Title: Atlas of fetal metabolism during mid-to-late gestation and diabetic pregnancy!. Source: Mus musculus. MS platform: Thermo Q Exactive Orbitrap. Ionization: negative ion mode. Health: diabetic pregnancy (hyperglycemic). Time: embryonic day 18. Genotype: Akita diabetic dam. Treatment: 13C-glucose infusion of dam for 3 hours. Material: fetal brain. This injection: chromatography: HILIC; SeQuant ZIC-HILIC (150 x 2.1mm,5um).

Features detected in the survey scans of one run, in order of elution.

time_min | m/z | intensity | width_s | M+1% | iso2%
0.44 | 183.0318 | 2.3e4 | 27 | - | -
0.44 | 184.9367 | 1.6e4 | 24 | - | -
0.66 | 182.8958 | 9.6e4 | 38 | - | -
0.66 | 184.8916 | 2.8e4 | 38 | - | -
0.66 | 165.9951 | 2.7e4 | 41 | - | -
0.66 | 166.0645 | 1.3e4 | 24 | - | -
0.78 | 182.9355 | 1.1e5 | 51 | - | -
0.78 | 182.9872 | 8.0e4 | 31 | - | -
0.78 | 184.9323 | 3.5e4 | 48 | - | -
0.78 | 166.0295 | 3.4e4 | 41 | - | -
0.83 | 183.0009 | 1.6e4 | 54 | - | -
0.95 | 182.8975 | 1.2e5 | 31 | - | -
0.95 | 183.0262 | 6.8e4 | 21 | - | -
0.95 | 184.8936 | 3.7e4 | 31 | - | -
0.95 | 165.9964 | 3.5e4 | 27 | - | -
0.95 | 154.9459 | 2.2e4 | 65 | - | -
0.95 | 166.0649 | 1.5e4 | 34 | - | -
1.01 | 166.1117 | 1.8e4 | 17 | - | -
1.01 | 185.0290 | 1.7e4 | 17 | - | -
1.06 | 172.9567 | 1.6e5 | 65 | - | -
1.06 | 166.0605 | 2.2e4 | 40 | - | -
1.06 | 343.0626 | 1.6e4 | 54 | - | -
1.06 | 94.9917 | 1.3e4 | 37 | - | -
1.12 | 166.0774 | 3.3e4 | 54 | - | -
1.12 | 182.9252 | 1.3e4 | 31 | - | -
1.18 | 232.9238 | 1.7e4 | 68 | - | -
1.18 | 173.9564 | 1.6e4 | 61 | - | -
1.23 | 166.0290 | 3.2e4 | 20 | - | -
1.34 | 182.9911 | 1.1e5 | 57 | - | -
1.34 | 182.9302 | 4.3e4 | 36 | - | -
1.34 | 184.9886 | 3.9e4 | 57 | - | -
1.40 | 857.5170 | 1.9e5 | 21 | 78 | -
1.40 | 865.5011 | 1.7e5 | 15 | 57 | -
1.45 | 810.5281 | 2.1e5 | 18 | - | -
1.45 | 788.5177 | 1.9e5 | 21 | 54 | -
1.45 | 832.5114 | 1.6e5 | 24 | 65 | -
1.45 | 772.5277 | 1.2e5 | 18 | 66 | -
1.45 | 878.4959 | 9.0e4 | 18 | - | -
1.45 | 722.5114 | 8.7e4 | 21 | - | -
1.45 | 716.5216 | 7.6e4 | 27 | - | -
1.45 | 806.4953 | 7.3e4 | 12 | - | -
1.45 | 637.3052 | 4.7e4 | 18 | - | -
1.49 | 469.2482 | 2.3e5 | 24 | - | -
1.49 | 121.3211 | 2.2e5 | 21 | - | -
1.49 | 486.1663 | 1.7e5 | 15 | - | -
1.49 | 814.5231 | 1.7e5 | 24 | 37 | -
1.49 | 283.2118 | 1.5e5 | 15 | - | -
1.49 | 894.5834 | 1.4e5 | 36 | 70 | -
1.49 | 311.2949 | 1.3e5 | 27 | - | -
1.49 | 182.9367 | 1.2e5 | 24 | - | -
1.49 | 774.5429 | 9.9e4 | 27 | - | -
1.49 | 760.4883 | 8.1e4 | 21 | - | -
1.49 | 121.5720 | 8.0e4 | 15 | - | -
1.49 | 359.1446 | 7.6e4 | 21 | - | -
1.49 | 93.6187 | 5.2e4 | 27 | - | -
1.49 | 335.1522 | 4.9e4 | 12 | - | -
1.49 | 184.9331 | 4.2e4 | 29 | - | -
1.54 | 88.0613 | 2.1e5 | 27 | - | -
1.54 | 305.2479 | 2.1e5 | 18 | - | -
1.54 | 227.1123 | 2.0e5 | 15 | - | -
1.54 | 255.3410 | 1.9e5 | 24 | - | -
1.54 | 326.2691 | 1.8e5 | 21 | - | -
1.54 | 279.2326 | 1.8e5 | 21 | - | -
1.54 | 321.1733 | 1.7e5 | 24 | - | -
1.54 | 547.2466 | 1.6e5 | 24 | - | -
1.54 | 310.3110 | 1.5e5 | 27 | - | -
1.54 | 91.1759 | 1.5e5 | 12 | - | -
1.54 | 485.2238 | 1.4e5 | 18 | - | -
1.54 | 547.4131 | 1.3e5 | 15 | - | -
1.54 | 182.9882 | 1.3e5 | 21 | - | -
1.54 | 267.0918 | 1.2e5 | 21 | - | -
1.54 | 331.2638 | 1.1e5 | 24 | - | -
1.54 | 88.1728 | 1.1e5 | 27 | - | -
1.54 | 428.2070 | 1.0e5 | 21 | - | -
1.54 | 485.3491 | 1.0e5 | 24 | - | -
1.54 | 838.5228 | 9.6e4 | 24 | - | -
1.54 | 136.8215 | 8.9e4 | 18 | - | -
1.54 | 509.2875 | 8.8e4 | 21 | - | -
1.54 | 546.9495 | 8.5e4 | 30 | - | -
1.54 | 182.8991 | 8.3e4 | 49 | - | -
1.54 | 326.1468 | 8.3e4 | 12 | - | -
1.54 | 88.0601 | 8.0e4 | 36 | - | -
1.54 | 91.2871 | 8.0e4 | 24 | - | -
1.54 | 85.1706 | 7.3e4 | 30 | - | -
1.54 | 285.2218 | 6.6e4 | 24 | - | -
1.54 | 90.9519 | 6.1e4 | 21 | - | -
1.54 | 87.8373 | 5.7e4 | 18 | - | -
1.54 | 341.1782 | 5.7e4 | 21 | - | -
1.54 | 295.1230 | 5.5e4 | 15 | - | -
1.54 | 776.5441 | 5.2e4 | 30 | - | -
1.59 | 342.2474 | 2.4e5 | 27 | 25 | -
1.59 | 431.1379 | 2.4e5 | 21 | 40 | -
1.59 | 239.0590 | 2.3e5 | 27 | - | -
1.59 | 297.2429 | 2.2e5 | 21 | - | -
1.59 | 280.3271 | 2.2e5 | 21 | - | -
1.59 | 269.2118 | 1.9e5 | 15 | - | -
1.59 | 368.2619 | 1.8e5 | 24 | 29 | -
1.59 | 298.2379 | 1.7e5 | 24 | - | -
1.59 | 280.2035 | 1.6e5 | 24 | - | -
1.59 | 555.2712 | 1.5e5 | 24 | - | -
1.59 | 283.3134 | 1.4e5 | 12 | - | -
1.59 | 546.9386 | 1.4e5 | 24 | - | -
1.59 | 280.2890 | 1.2e5 | 24 | - | -
1.59 | 313.0780 | 1.1e5 | 21 | - | -
1.59 | 283.1369 | 1.1e5 | 21 | - | -
1.59 | 270.2072 | 1.1e5 | 18 | - | -
1.59 | 278.2978 | 1.0e5 | 15 | - | -
1.59 | 346.1762 | 9.5e4 | 15 | - | -
1.59 | 329.2687 | 6.7e4 | 27 | - | -
1.59 | 85.1701 | 6.2e4 | 15 | - | -
1.59 | 427.3211 | 5.3e4 | 21 | - | -
1.59 | 70.8159 | 5.2e4 | 15 | - | -
1.59 | 723.5146 | 4.8e4 | 24 | - | -
1.59 | 91.0634 | 3.6e4 | 21 | - | -
1.59 | 70.3169 | 3.5e4 | 18 | - | -
1.65 | 340.2482 | 2.2e5 | 21 | - | -
1.65 | 70.0660 | 2.2e5 | 24 | - | -
1.65 | 412.1883 | 2.1e5 | 18 | - | -
1.65 | 185.1537 | 1.8e5 | 15 | - | -
1.65 | 186.1124 | 1.7e5 | 33 | - | -
1.65 | 213.1848 | 1.7e5 | 18 | - | -
1.65 | 357.3002 | 1.7e5 | 27 | - | -
1.65 | 271.2271 | 1.7e5 | 18 | - | -
1.65 | 276.2327 | 1.6e5 | 21 | - | -
1.65 | 299.2584 | 1.3e5 | 18 | - | -
1.65 | 255.2463 | 1.1e5 | 18 | - | -
1.65 | 763.5586 | 1.1e5 | 30 | - | -
1.65 | 421.1546 | 9.5e4 | 24 | - | -
1.65 | 464.3136 | 9.5e4 | 27 | - | -
1.65 | 800.5590 | 9.2e4 | 15 | - | -
1.65 | 313.2378 | 8.4e4 | 18 | - | -
1.65 | 403.1880 | 7.4e4 | 9 | - | -
1.65 | 283.3875 | 6.5e4 | 18 | - | -
1.65 | 401.2900 | 5.5e4 | 18 | - | -
1.65 | 358.2414 | 5.3e4 | 18 | - | -
1.65 | 88.1716 | 5.3e4 | 27 | - | -
1.65 | 485.3594 | 4.9e4 | 27 | - | -
1.65 | 84.9465 | 4.3e4 | 27 | - | -
1.70 | 227.2939 | 1.9e5 | 18 | - | -
1.70 | 599.3186 | 1.8e5 | 21 | 36 | -
1.70 | 198.1852 | 1.7e5 | 18 | - | -
1.70 | 280.2981 | 1.5e5 | 24 | - | -
1.70 | 280.2386 | 1.3e5 | 24 | - | -
1.70 | 280.2343 | 1.3e5 | 15 | - | -
1.70 | 269.1390 | 1.2e5 | 15 | - | -
1.70 | 341.2798 | 1.2e5 | 24 | - | -
1.70 | 336.3266 | 1.0e5 | 24 | - | -
1.70 | 265.1075 | 9.7e4 | 21 | - | -
1.70 | 253.1440 | 9.5e4 | 18 | - | -
1.70 | 211.1329 | 9.5e4 | 24 | - | -
1.70 | 306.2066 | 9.4e4 | 18 | - | -
1.70 | 293.1760 | 9.2e4 | 36 | - | -
1.70 | 241.0714 | 7.7e4 | 15 | - | -
1.70 | 183.0304 | 7.5e4 | 37 | - | -
1.70 | 287.2222 | 7.4e4 | 15 | - | -
1.70 | 301.2012 | 7.0e4 | 18 | - | -
1.70 | 278.2327 | 7.0e4 | 21 | - | -
1.70 | 322.2380 | 7.0e4 | 24 | - | -
1.70 | 619.2875 | 6.9e4 | 18 | - | -
1.70 | 291.1238 | 6.8e4 | 27 | - | -
1.70 | 241.1808 | 6.6e4 | 15 | - | -
1.70 | 213.1486 | 6.3e4 | 15 | - | -
1.75 | 478.2925 | 2.2e5 | 24 | - | -
1.75 | 436.2820 | 1.9e5 | 24 | 29 | -
1.75 | 500.2766 | 1.7e5 | 21 | - | -
1.75 | 280.2944 | 1.5e5 | 21 | - | -
1.75 | 280.1976 | 1.4e5 | 15 | - | -
1.75 | 155.1064 | 1.3e5 | 15 | - | -
1.75 | 280.2280 | 8.3e4 | 12 | - | -
1.75 | 210.1490 | 7.3e4 | 12 | - | -
1.75 | 280.3028 | 7.2e4 | 15 | - | -
1.75 | 324.2174 | 6.7e4 | 15 | - | -
1.75 | 435.2507 | 6.5e4 | 15 | - | -
1.75 | 462.2984 | 6.5e4 | 18 | - | -
1.75 | 401.1592 | 6.3e4 | 15 | - | -
1.75 | 163.1116 | 5.9e4 | 12 | - | -
1.75 | 797.5582 | 5.6e4 | 30 | - | -
1.75 | 597.3027 | 5.3e4 | 12 | - | -
1.75 | 720.8957 | 5.3e4 | 18 | - | -
1.75 | 849.6027 | 5.2e4 | 36 | - | -
1.75 | 290.2118 | 4.7e4 | 12 | - | -
1.75 | 256.1012 | 4.7e4 | 12 | - | -
1.75 | 227.0374 | 3.7e4 | 12 | - | -
1.80 | 326.2329 | 2.1e5 | 24 | - | -
1.80 | 409.2349 | 1.3e5 | 21 | - | -
1.80 | 524.2976 | 1.2e5 | 24 | - | -
1.80 | 270.1163 | 8.5e4 | 15 | - | -
1.80 | 202.0896 | 8.1e4 | 9 | - | -
1.80 | 450.2621 | 7.2e4 | 12 | - | -
1.80 | 330.2643 | 6.6e4 | 15 | - | -
1.80 | 184.1331 | 5.9e4 | 12 | - | -
1.80 | 604.3245 | 5.6e4 | 15 | - | -
1.80 | 213.1124 | 5.4e4 | 21 | - | -
1.85 | 554.3079 | 1.9e5 | 21 | 28 | -
1.85 | 242.1755 | 1.9e5 | 12 | - | -
1.85 | 170.1174 | 1.8e5 | 30 | - | -
1.85 | 528.2927 | 1.6e5 | 18 | 26 | -
1.85 | 163.0752 | 1.4e5 | 12 | - | -
1.85 | 148.9512 | 1.3e5 | 15 | - | -
1.85 | 227.1282 | 3.4e4 | 12 | - | -
